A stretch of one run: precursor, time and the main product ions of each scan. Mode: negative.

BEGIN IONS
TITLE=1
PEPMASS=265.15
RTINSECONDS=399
265.15 100
END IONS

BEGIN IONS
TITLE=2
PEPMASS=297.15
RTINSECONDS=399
297.15 100
183.01 13
END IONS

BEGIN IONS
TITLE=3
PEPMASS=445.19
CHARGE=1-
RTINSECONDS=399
371.80 58
297.15 57
126.91 100
END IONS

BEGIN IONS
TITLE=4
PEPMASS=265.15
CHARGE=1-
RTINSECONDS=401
265.15 100
END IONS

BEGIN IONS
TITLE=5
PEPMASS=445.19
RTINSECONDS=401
427.13 100
END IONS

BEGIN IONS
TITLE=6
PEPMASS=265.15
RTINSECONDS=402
265.15 100
END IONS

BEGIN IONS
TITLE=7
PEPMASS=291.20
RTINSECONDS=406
291.20 100
END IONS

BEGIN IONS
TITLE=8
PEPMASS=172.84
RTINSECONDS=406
154.95 100
END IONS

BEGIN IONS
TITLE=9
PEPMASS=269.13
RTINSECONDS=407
269.21 100
END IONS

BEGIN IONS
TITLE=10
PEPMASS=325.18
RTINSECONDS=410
325.18 100
197.03 11
END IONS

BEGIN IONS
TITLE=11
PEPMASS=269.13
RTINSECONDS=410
269.22 43
269.13 100
END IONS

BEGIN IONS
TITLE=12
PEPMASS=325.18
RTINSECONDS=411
325.19 100
211.05 5
END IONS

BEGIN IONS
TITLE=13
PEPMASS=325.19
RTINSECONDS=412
325.18 100
END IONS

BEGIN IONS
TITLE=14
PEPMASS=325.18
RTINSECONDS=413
325.18 100
197.03 8
END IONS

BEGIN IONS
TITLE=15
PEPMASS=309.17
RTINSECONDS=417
309.17 100
END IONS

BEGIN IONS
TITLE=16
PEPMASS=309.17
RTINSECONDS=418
309.17 100
END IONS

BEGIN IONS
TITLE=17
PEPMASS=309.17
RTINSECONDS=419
309.17 100
205.50 11
183.01 12
126.90 16
122.98 10
END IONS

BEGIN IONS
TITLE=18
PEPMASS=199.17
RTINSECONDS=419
199.17 100
END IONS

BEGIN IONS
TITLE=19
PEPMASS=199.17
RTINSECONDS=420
199.17 100
END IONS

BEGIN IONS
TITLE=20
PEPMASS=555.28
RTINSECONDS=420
555.28 100
126.91 12
END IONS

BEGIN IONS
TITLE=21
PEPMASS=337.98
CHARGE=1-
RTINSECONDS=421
114.93 100
END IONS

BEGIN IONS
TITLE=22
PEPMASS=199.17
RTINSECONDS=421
199.17 100
END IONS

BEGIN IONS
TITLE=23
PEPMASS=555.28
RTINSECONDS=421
555.29 100
126.90 14
END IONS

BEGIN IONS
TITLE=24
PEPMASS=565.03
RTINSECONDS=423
565.04 63
529.06 100
494.07 34
493.08 39
491.08 95
457.10 40
455.11 39
126.90 65
END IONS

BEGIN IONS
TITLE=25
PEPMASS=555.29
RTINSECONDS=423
555.29 100
126.91 26
END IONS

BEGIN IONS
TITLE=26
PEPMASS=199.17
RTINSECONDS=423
199.17 100
END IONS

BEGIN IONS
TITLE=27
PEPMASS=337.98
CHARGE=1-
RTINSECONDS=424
319.16 100
END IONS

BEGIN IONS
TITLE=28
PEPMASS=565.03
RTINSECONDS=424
565.03 49
529.06 52
493.08 41
491.09 26
457.11 56
455.11 34
419.13 31
384.16 21
256.12 27
131.03 30
126.90 100
END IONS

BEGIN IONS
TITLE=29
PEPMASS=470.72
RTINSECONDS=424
470.72 83
126.90 100
END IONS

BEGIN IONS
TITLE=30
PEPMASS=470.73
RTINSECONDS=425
470.73 96
126.91 100
END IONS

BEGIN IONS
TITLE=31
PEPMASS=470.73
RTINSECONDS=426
470.73 100
126.90 42
END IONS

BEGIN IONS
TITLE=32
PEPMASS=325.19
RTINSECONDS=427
325.18 100
225.06 5
END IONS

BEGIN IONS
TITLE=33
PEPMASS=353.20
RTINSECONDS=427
353.20 100
END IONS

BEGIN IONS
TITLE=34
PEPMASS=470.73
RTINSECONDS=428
470.73 100
325.19 12
306.07 9
126.91 76
END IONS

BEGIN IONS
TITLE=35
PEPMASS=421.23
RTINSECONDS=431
421.22 100
END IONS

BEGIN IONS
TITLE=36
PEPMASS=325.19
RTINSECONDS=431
325.19 100
183.01 5
END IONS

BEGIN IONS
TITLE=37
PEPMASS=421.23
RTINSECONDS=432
421.23 100
421.20 22
END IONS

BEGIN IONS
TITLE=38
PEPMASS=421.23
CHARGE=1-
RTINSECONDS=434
421.22 100
226.10 19
126.90 36
END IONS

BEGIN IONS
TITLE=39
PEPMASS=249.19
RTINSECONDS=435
249.19 100
END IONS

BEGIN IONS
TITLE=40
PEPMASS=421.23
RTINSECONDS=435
421.23 100
126.90 34
END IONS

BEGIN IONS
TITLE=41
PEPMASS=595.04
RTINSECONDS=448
595.04 100
593.05 19
561.07 25
559.06 33
521.10 31
487.12 19
485.12 14
317.21 19
301.22 16
301.21 37
253.10 15
126.90 22
END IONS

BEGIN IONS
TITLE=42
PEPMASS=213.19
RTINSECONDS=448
213.19 100
170.85 45
END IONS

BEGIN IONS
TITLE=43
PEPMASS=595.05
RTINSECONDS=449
595.04 100
593.05 50
561.07 16
560.06 17
559.07 75
558.06 14
557.07 20
523.09 20
521.10 19
488.10 12
487.11 19
301.22 26
253.09 16
201.08 12
126.90 30
114.92 26
END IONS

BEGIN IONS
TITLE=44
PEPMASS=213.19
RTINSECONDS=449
213.19 100
END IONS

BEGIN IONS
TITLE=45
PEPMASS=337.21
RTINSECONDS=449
337.23 18
337.21 100
END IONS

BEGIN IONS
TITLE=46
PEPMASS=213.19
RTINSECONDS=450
213.19 100
END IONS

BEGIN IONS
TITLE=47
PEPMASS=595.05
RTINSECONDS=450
595.04 100
560.07 34
559.07 93
558.08 36
557.08 36
541.05 29
523.10 25
521.08 22
301.22 63
253.09 47
235.08 27
126.91 78
114.93 44
END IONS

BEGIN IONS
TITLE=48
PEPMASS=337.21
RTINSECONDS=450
337.21 100
END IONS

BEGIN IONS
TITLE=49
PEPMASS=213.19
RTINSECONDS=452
213.19 100
END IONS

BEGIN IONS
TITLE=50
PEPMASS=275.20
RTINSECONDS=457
275.20 100
END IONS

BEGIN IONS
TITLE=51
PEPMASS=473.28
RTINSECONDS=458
473.28 100
471.76 26
END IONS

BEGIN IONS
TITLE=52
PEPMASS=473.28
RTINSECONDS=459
473.28 100
126.91 33
END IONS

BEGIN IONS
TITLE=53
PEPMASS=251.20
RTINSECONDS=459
251.21 100
END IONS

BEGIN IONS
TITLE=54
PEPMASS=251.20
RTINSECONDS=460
251.20 100
END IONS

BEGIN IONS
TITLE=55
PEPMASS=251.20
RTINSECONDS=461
251.20 100
END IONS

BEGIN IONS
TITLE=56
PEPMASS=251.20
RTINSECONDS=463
251.20 100
END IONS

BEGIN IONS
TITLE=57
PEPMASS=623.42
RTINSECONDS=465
444.36 26
443.35 100
179.05 30
126.90 40
END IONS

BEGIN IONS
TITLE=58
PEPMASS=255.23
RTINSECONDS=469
255.23 100
END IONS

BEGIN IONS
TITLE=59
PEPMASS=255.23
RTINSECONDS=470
255.23 100
254.13 9
END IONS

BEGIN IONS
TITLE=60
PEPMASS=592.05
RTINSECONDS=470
592.05 54
592.04 67
592.02 64
590.05 80
556.07 100
520.09 54
520.07 48
518.09 44
482.12 51
126.91 43
END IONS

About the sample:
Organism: Asparagopsis taxiformis
MS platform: Bruker timsTOF
Study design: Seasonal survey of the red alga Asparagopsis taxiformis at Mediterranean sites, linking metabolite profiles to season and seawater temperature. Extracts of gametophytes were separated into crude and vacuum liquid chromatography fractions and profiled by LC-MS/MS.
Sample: time: Winter; sampling year: 2023; material: gametophyte thalli; fractiontype: H'; chromatography: Reversed phase; Phenomenex Kinetex C18 (50 x 2.1mm,1.7um)
Study: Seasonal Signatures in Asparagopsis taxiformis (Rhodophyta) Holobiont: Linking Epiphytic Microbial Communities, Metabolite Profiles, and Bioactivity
